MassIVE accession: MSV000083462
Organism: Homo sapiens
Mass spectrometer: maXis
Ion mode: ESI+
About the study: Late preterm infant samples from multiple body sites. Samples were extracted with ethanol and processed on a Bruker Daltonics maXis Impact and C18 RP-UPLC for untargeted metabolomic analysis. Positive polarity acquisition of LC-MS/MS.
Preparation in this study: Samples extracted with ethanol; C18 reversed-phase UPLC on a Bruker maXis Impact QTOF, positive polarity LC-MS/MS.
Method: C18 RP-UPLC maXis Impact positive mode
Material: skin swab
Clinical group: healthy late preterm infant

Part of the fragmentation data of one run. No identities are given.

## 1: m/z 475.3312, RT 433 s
[133.092:8]
[154.094:3]
[251.092:3]
[472.322:21]
[472.821:14]
[473.369:100]
[475.330:79]

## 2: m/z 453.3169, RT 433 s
[89.063:8]
[133.094:4]
[151.081:3]
[161.070:2]
[177.064:4]
[177.124:4]
[207.064:4]
[227.117:2]
[233.077:3]
[241.229:2]
[251.091:7]
[277.109:3]
[284.150:2]
[303.134:2]
[450.308:40]
[450.809:24]
[451.305:11]
[453.316:100]

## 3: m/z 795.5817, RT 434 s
[133.090:1]
[792.503:1]
[792.641:1]
[793.520:1]
[793.569:1]
[795.582:100]

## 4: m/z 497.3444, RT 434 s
[89.064:7]
[121.072:1]
[127.115:1]
[133.093:7]
[135.085:1]
[144.081:3]
[177.122:5]
[241.229:4]
[251.095:3]
[277.112:2]
[333.211:1]
[472.821:2]
[494.335:20]
[494.840:14]
[495.308:9]
[495.342:7]
[495.820:1]
[497.345:100]

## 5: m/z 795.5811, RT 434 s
[133.092:1]
[177.120:1]
[792.504:1]
[793.510:1]
[793.566:1]
[795.580:100]

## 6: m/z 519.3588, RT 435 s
[89.064:2]
[102.071:2]
[121.070:2]
[131.093:1]
[133.092:6]
[144.082:2]
[146.100:2]
[166.102:1]
[177.120:4]
[199.106:2]
[289.178:1]
[333.201:2]
[362.245:1]
[516.349:11]
[516.853:8]
[517.396:36]
[517.847:1]
[519.356:100]

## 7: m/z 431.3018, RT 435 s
[89.063:13]
[102.072:4]
[133.094:12]
[145.111:5]
[149.076:4]
[177.119:6]
[205.104:4]
[207.065:7]
[233.081:5]
[251.093:9]
[277.115:4]
[321.143:4]
[406.275:5]
[428.291:45]
[428.795:50]
[429.338:100]
[429.795:6]
[431.303:62]

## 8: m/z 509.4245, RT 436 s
[89.062:9]
[133.092:10]
[177.118:5]
[507.349:100]

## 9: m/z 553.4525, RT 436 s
[89.062:16]
[133.090:30]
[177.120:12]
[551.376:100]
[551.851:3]

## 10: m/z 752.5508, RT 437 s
[749.481:2]
[749.525:2]
[752.551:100]

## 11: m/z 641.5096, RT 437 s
[89.063:41]
[99.117:7]
[113.137:8]
[117.095:6]
[127.154:9]
[133.091:100]
[134.094:9]
[149.067:6]
[177.119:44]
[221.147:9]
[271.274:5]
[315.303:8]
[415.275:6]
[451.245:9]
[459.293:7]
[638.426:5]
[639.430:87]
[639.907:25]

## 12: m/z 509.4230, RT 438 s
[85.104:6]
[89.062:23]
[111.121:5]
[133.067:3]
[133.091:33]
[134.093:3]
[177.120:14]
[289.173:3]
[327.210:4]
[333.199:3]
[483.306:3]
[507.348:100]

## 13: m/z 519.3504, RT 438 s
[133.089:4]
[516.342:9]
[516.844:7]
[517.389:100]
[519.350:70]

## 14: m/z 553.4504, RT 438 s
[71.087:7]
[85.105:8]
[89.062:50]
[99.118:5]
[107.074:5]
[111.120:6]
[133.091:100]
[134.094:6]
[144.081:5]
[166.095:5]
[177.117:32]
[178.123:5]
[221.144:7]
[318.217:7]
[327.211:6]
[371.244:8]
[551.370:84]
[551.850:8]

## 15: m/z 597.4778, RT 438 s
[71.087:12]
[85.104:17]
[89.062:60]
[113.139:9]
[133.091:100]
[134.092:11]
[149.065:30]
[163.081:16]
[177.119:38]
[221.146:10]
[233.086:42]
[381.109:55]
[415.271:11]
[479.186:31]
[594.394:7]
[595.309:8]
[595.397:91]
[595.875:12]

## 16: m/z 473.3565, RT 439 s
[85.105:1]
[89.062:2]
[133.091:2]
[177.117:1]
[221.059:1]
[377.227:1]
[450.296:1]
[471.341:1]
[473.361:100]

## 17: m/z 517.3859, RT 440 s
[87.046:1]
[89.063:2]
[121.070:1]
[133.090:2]
[144.080:1]
[166.097:1]
[177.118:1]
[221.148:1]
[333.201:1]
[451.172:1]
[514.327:3]
[514.836:2]
[515.269:1]
[515.350:1]
[517.389:100]

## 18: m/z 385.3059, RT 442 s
[89.063:1]
[161.066:1]
[174.083:1]
[181.042:1]
[196.096:1]
[207.063:2]
[208.064:1]
[230.161:1]
[233.078:3]
[249.125:1]
[251.090:5]
[277.104:4]
[321.131:2]
[362.248:3]
[362.745:3]
[363.246:1]
[365.158:2]
[385.306:100]

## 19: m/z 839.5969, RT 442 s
[89.063:1]
[133.090:1]
[501.275:1]
[836.650:1]
[837.582:1]
[839.597:100]

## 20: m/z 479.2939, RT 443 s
[89.062:3]
[133.090:4]
[137.004:42]
[147.026:5]
[191.018:16]
[193.070:6]
[201.002:13]
[219.013:100]
[220.017:9]
[237.025:11]
[275.077:7]
[293.090:9]
[349.154:7]
[477.334:4]

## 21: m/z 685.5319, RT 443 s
[85.104:8]
[89.062:36]
[113.136:9]
[117.094:10]
[127.152:8]
[133.090:100]
[134.091:6]
[175.100:5]
[177.118:37]
[178.121:6]
[183.215:9]
[221.148:11]
[271.270:10]
[315.303:7]
[325.210:6]
[682.467:5]
[683.432:15]
[683.934:5]

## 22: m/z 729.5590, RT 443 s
[85.102:11]
[89.062:36]
[99.118:5]
[117.095:10]
[127.154:5]
[131.074:5]
[133.062:5]
[133.090:100]
[134.093:6]
[177.119:49]
[183.217:16]
[221.147:5]
[271.274:7]
[315.300:8]
[663.486:5]
[726.464:7]
[727.469:12]
[727.960:7]

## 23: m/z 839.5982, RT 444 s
[89.061:1]
[133.090:1]
[177.119:1]
[501.276:2]
[836.661:1]
[837.583:1]
[839.597:100]

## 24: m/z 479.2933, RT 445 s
[89.062:6]
[133.089:10]
[137.004:47]
[147.025:5]
[173.006:3]
[177.121:4]
[191.017:15]
[193.069:5]
[201.001:11]
[219.013:100]
[220.018:7]
[237.025:12]
[275.076:8]
[283.183:4]
[293.089:12]
[349.154:8]
[476.328:5]
[477.336:9]

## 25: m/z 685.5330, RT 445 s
[85.104:8]
[89.062:42]
[99.119:7]
[117.096:8]
[133.090:100]
[134.093:6]
[141.170:6]
[177.120:41]
[183.217:12]
[221.145:9]
[227.247:9]
[271.273:6]
[325.211:8]
[445.245:12]
[619.461:6]
[682.457:6]
[683.469:7]
[683.937:7]

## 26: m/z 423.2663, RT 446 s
[134.988:10]
[153.000:47]
[162.985:33]
[180.996:100]
[181.999:5]
[199.007:17]
[237.061:5]

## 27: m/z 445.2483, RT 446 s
[179.075:8]
[259.044:7]
[315.108:9]
[333.119:6]
[389.184:14]
[443.350:100]
[445.248:30]

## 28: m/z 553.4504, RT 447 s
[71.087:9]
[85.103:15]
[89.062:64]
[117.094:5]
[133.090:100]
[134.096:5]
[141.167:6]
[177.119:43]
[183.216:9]
[199.007:5]
[221.145:5]
[318.218:11]
[340.231:98]
[340.733:35]
[341.232:4]
[341.731:5]
[371.242:15]
[551.370:5]

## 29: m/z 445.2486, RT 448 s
[179.074:8]
[259.044:8]
[315.108:10]
[333.120:6]
[389.184:14]
[443.350:100]
[445.248:29]

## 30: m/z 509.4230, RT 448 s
[71.087:11]
[85.104:7]
[89.063:40]
[113.137:8]
[133.089:63]
[134.095:7]
[177.118:30]
[180.993:9]
[183.217:7]
[283.182:7]
[296.203:100]
[296.705:30]
[297.209:15]
[327.210:10]
[367.098:11]
[385.108:6]
[441.171:11]
[507.327:15]

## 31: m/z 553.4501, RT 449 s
[85.103:18]
[89.062:68]
[113.136:8]
[117.096:6]
[133.090:100]
[134.096:11]
[177.120:52]
[178.120:6]
[183.218:14]
[221.148:6]
[249.128:6]
[283.186:7]
[318.214:6]
[340.233:56]
[340.732:25]
[341.232:7]
[371.240:9]
[551.377:10]

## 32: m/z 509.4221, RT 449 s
[85.104:21]
[89.062:100]
[127.152:7]
[133.090:89]
[134.093:12]
[177.119:39]
[178.116:8]
[183.218:14]
[239.155:9]
[274.183:10]
[296.203:100]
[296.705:35]
[327.212:11]
[367.100:7]
[385.109:8]
[397.180:8]
[441.170:16]
[507.324:16]

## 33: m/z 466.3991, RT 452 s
[71.089:7]
[85.104:13]
[89.061:49]
[133.090:70]
[153.003:17]
[161.070:8]
[162.985:12]
[177.118:13]
[180.996:100]
[181.998:11]
[183.216:6]
[199.007:19]
[200.007:6]
[252.177:15]
[259.183:8]
[283.185:12]
[311.137:11]
[333.201:7]

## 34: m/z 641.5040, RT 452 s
[89.062:13]
[133.090:20]
[177.118:7]
[325.210:100]
[326.213:15]
[337.117:63]
[338.119:11]

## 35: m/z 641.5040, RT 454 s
[89.061:14]
[133.090:27]
[177.117:10]
[183.218:3]
[325.211:100]
[326.212:17]
[327.217:4]
[337.115:68]
[338.118:14]
[428.288:3]
[459.285:3]
[638.396:4]
[638.442:3]
[639.390:4]

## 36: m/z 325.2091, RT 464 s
[184.209:7]
[186.227:100]
[187.231:12]
[197.020:8]
[215.029:10]
[251.089:6]
[325.210:49]

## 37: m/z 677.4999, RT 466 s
[337.115:27]
[338.120:5]
[365.147:53]
[366.151:12]
[677.500:100]

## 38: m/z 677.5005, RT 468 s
[337.114:36]
[338.120:8]
[365.147:76]
[366.150:15]
[677.500:100]

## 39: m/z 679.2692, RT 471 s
[337.114:49]
[338.118:10]
[365.147:100]
[366.151:21]
[677.499:90]

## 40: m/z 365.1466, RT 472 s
[105.035:4]
[176.973:5]
[243.108:4]
[365.147:100]

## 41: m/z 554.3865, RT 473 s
[133.087:1]
[337.118:1]
[389.264:1]
[551.346:2]
[551.379:4]
[551.875:2]
[554.387:100]

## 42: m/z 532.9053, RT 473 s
[87.045:4]
[108.087:4]
[117.095:6]
[175.139:6]
[325.210:4]
[530.346:3]
[531.308:4]
[531.399:100]

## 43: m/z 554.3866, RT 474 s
[89.061:2]
[117.092:2]
[133.091:1]
[175.140:2]
[327.210:1]
[337.116:1]
[389.262:2]
[455.391:1]
[551.379:5]
[551.884:3]
[552.402:2]
[554.386:100]

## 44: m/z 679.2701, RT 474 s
[337.113:46]
[338.116:9]
[365.147:100]
[366.149:20]
[367.152:3]
[677.500:54]

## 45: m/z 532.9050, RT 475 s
[117.094:11]
[175.137:8]
[176.140:6]
[325.208:6]
[337.116:5]
[530.382:7]
[531.402:100]

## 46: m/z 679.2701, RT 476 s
[337.115:52]
[338.119:8]
[365.146:100]
[366.150:20]
[367.155:4]
[677.499:38]

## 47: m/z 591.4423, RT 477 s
[411.374:100]
[412.377:30]
[413.382:4]
[429.386:4]
[589.444:37]

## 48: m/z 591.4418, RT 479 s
[411.374:100]
[412.378:29]
[413.379:5]
[589.445:52]

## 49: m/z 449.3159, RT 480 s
[447.271:5]
[447.322:10]
[449.314:100]

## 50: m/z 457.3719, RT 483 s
[109.104:10]
[133.105:12]
[135.120:7]
[147.121:8]
[173.133:6]
[175.152:9]
[187.157:7]
[189.166:10]
[215.151:14]
[283.212:7]
[403.343:11]
[421.359:65]
[422.363:21]
[437.356:15]
[438.362:7]
[439.366:31]
[440.372:9]
[455.364:100]

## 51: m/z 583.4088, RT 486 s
[117.093:1]
[133.092:2]
[337.116:1]
[483.373:1]
[505.343:1]
[580.407:1]
[580.883:2]
[581.319:2]
[581.403:1]
[583.408:100]

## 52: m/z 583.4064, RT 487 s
[117.093:3]
[157.110:1]
[313.205:1]
[337.108:1]
[389.266:1]
[483.378:1]
[505.352:1]
[580.398:3]
[580.896:1]
[581.027:1]
[581.303:1]
[581.344:2]
[581.392:2]
[583.407:100]

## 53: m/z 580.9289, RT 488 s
[175.137:74]
[313.207:55]
[337.114:61]
[447.301:38]
[483.378:49]
[505.358:39]
[563.395:36]
[579.376:100]

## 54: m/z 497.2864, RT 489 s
[155.110:3]
[261.119:5]
[309.132:3]
[329.090:3]
[365.206:5]
[385.156:17]
[439.204:6]
[441.223:43]
[442.224:7]
[494.345:7]
[494.571:4]
[495.268:25]
[495.350:4]
[497.285:100]

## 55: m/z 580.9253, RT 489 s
[177.118:42]
[323.081:60]
[337.113:41]
[389.258:90]
[483.378:70]
[505.359:56]
[579.366:100]

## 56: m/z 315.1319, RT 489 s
[105.036:32]
[149.063:100]
[150.068:12]

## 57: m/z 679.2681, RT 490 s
[337.113:48]
[338.118:9]
[365.146:100]
[366.149:24]
[367.148:3]
[677.495:5]

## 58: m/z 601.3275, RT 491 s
[177.033:2]
[179.072:9]
[259.040:12]
[315.106:32]
[316.110:4]
[369.117:1]
[443.194:3]
[445.209:2]
[471.187:9]
[472.194:2]
[499.255:9]
[500.259:2]
[501.272:5]
[527.251:15]
[528.254:4]
[545.263:16]
[546.268:3]
[601.326:100]

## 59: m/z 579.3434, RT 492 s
[152.998:7]
[162.983:8]
[180.994:43]
[199.005:9]
[216.995:8]
[219.011:9]
[235.006:37]
[237.059:8]
[244.991:20]
[263.002:100]
[264.005:9]
[281.013:5]
[291.070:4]
[319.067:16]
[337.076:4]
[375.131:5]
[393.142:6]
[449.205:9]

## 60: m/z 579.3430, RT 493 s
[152.998:7]
[162.983:7]
[180.994:44]
[199.006:8]
[216.995:8]
[219.011:9]
[235.006:36]
[236.010:3]
[237.058:8]
[244.990:18]
[263.002:100]
[264.005:8]
[281.013:4]
[291.070:3]
[319.066:12]
[375.131:5]
[393.140:5]
[449.205:6]
